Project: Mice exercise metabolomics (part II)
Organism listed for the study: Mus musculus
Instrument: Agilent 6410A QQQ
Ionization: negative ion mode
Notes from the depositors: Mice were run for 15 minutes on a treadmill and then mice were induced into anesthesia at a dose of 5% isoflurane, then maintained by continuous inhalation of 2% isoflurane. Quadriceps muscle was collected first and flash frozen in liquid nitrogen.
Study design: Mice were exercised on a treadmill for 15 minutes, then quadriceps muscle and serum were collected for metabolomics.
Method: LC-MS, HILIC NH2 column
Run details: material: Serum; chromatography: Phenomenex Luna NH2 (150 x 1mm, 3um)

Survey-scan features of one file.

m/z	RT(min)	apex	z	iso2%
292.897	32.25	9.4e2	-	-
336.904	32.26	1.2e3	-	-
330.925	32.28	1.3e3	-	-
314.908	32.31	8.5e2	-	-
248.046	32.33	1.8e3	-	-
176.046	32.35	2.9e3	-	-
271.084	32.35	9.4e2	-	-
263.059	32.36	1.7e3	-	-
256.241	32.36	1.4e3	-	-
197.811	32.40	1.8e3	-	-
208.076	32.43	2.1e3	-	-
234.928	32.43	1.5e3	-	-
199.174	32.43	1.1e3	-	-
174.956	32.43	9.4e2	-	-
214.918	32.46	8.8e2	-	-
280.990	32.46	8.8e2	-	-
209.938	32.48	1.4e3	-	-
330.921	32.48	1.4e3	-	-
194.911	32.50	2.0e3	-	-
233.926	32.50	1.6e3	-	-
234.926	32.53	1.4e3	-	-
209.068	32.53	1.3e3	-	-
287.914	32.53	1.1e3	-	-
265.150	32.55	9.5e2	-	-
258.927	32.56	2.1e3	-	-
345.092	32.56	1.3e3	-	-
235.185	32.60	1.3e3	-	-
250.984	32.60	1.0e3	-	-
330.083	32.60	9.5e2	-	-
143.110	32.61	1.8e3	-	-
271.160	32.61	9.1e2	-	-
325.023	32.66	1.9e3	-	-
199.808	32.66	8.9e2	-	-
197.813	32.70	1.5e3	-	-
208.074	32.71	2.3e3	-	-
195.815	32.71	1.5e3	-	-
233.000	32.71	1.1e3	-	-
115.081	32.73	1.6e3	-	-
272.884	32.73	9.5e2	-	-
326.028	32.75	1.3e3	-	-
